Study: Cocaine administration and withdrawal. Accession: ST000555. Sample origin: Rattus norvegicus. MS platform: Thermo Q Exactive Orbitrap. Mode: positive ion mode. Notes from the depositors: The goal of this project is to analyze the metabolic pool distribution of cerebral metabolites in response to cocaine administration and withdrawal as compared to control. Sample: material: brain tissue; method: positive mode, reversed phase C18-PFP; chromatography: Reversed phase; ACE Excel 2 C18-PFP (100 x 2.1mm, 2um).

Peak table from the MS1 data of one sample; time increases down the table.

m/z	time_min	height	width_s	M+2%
246.2	1.10	3.1e4	2	-
371.1	1.11	3.2e4	3	-
928.6	1.11	3.1e4	3	-
185.1	1.12	1.2e5	3	-
352.8	1.12	5.4e4	2	-
932.5	1.12	4.1e4	3	-
193.0	1.12	3.3e4	2	-
369.6	1.12	3.3e4	3	-
839.6	1.13	6.5e4	2	-
981.1	1.13	4.9e4	2	24
838.6	1.13	4.1e4	2	-
656.1	1.13	1.0e5	1	-
503.6	1.13	7.7e4	2	-
925.5	1.13	4.8e4	3	-
908.0	1.13	4.5e4	1	-
983.8	1.13	4.3e4	2	-
823.7	1.13	4.1e4	2	-
671.2	1.13	3.8e4	2	-
107.2	1.14	1.3e5	2	-
656.5	1.14	1.2e5	2	-
136.2	1.14	1.1e5	2	-
993.8	1.14	4.7e4	2	-
931.1	1.14	4.7e4	2	-
655.4	1.14	4.5e4	2	-
984.4	1.14	3.3e4	2	28
701.5	1.14	1.4e5	1	4
349.8	1.14	1.2e5	1	-
296.9	1.14	8.7e4	3	18
212.8	1.14	7.1e4	3	-
301.7	1.14	6.6e4	2	-
869.4	1.14	4.5e4	1	-
394.9	1.14	4.3e4	2	-
944.7	1.14	3.9e4	3	-
304.0	1.14	3.7e4	3	-
922.2	1.14	3.2e4	3	-
365.8	1.15	6.4e4	2	-
532.8	1.15	4.3e4	2	-
294.0	1.15	3.8e4	2	-
990.3	1.16	1.2e5	2	-
261.2	1.16	1.0e5	2	-
345.7	1.16	7.0e4	2	-
168.2	1.16	4.3e4	9	-
288.9	1.16	3.7e4	2	-
300.3	1.16	3.4e4	2	-
258.2	1.16	9.1e4	2	-
262.2	1.16	6.5e4	2	-
227.5	1.16	5.8e4	6	-
415.9	1.16	5.4e4	1	-
250.2	1.16	5.2e4	2	-
215.2	1.16	5.1e4	2	-
454.1	1.16	4.1e4	5	-
224.2	1.17	5.6e4	6	-
113.3	1.17	4.4e4	3	-
80.3	1.18	5.0e4	5	-
88.2	1.18	4.5e4	4	-
209.9	1.18	3.3e4	8	-
594.6	1.20	3.6e4	3	-
324.0	1.22	8.2e4	3	-
286.4	1.22	6.5e4	2	-
594.1	1.22	5.5e4	3	-
675.4	1.23	1.3e5	3	-
167.1	1.23	5.2e4	9	-
677.5	1.23	4.1e4	3	-
228.2	1.23	3.2e4	6	-
972.9	1.23	5.2e4	6	-
684.5	1.23	4.6e4	1	26
667.8	1.23	3.9e4	3	-
372.0	1.23	3.1e4	3	-
666.4	1.24	1.1e5	3	-
648.9	1.24	1.0e5	3	10
667.3	1.24	9.8e4	3	-
657.4	1.24	8.4e4	2	-
758.6	1.24	3.4e4	4	-
247.2	1.24	3.4e4	8	-
317.5	1.25	1.3e5	4	-
729.8	1.25	8.2e4	2	-
738.2	1.25	6.9e4	2	-
460.0	1.25	6.5e4	1	-
758.2	1.25	4.2e4	3	-
105.2	1.25	3.5e4	22	-
811.0	1.26	1.1e5	3	-
730.1	1.26	1.1e5	3	-
406.2	1.26	3.9e4	2	-
766.5	1.26	3.6e4	4	-
987.0	1.26	3.6e4	3	-
846.5	1.26	3.5e4	2	-
765.5	1.26	3.4e4	3	-
847.2	1.26	3.2e4	3	-
831.1	1.26	3.1e4	3	-
977.9	1.26	3.1e4	3	-
325.0	1.26	4.3e4	3	-
341.9	1.26	3.6e4	3	-
927.8	1.26	3.4e4	2	-
983.4	1.27	9.9e4	2	-
360.2	1.27	6.8e4	2	12
896.2	1.27	3.3e4	3	-
973.9	1.28	7.4e4	2	14
986.4	1.28	5.9e4	1	-
999.8	1.28	5.8e4	3	-
977.2	1.28	5.5e4	2	-
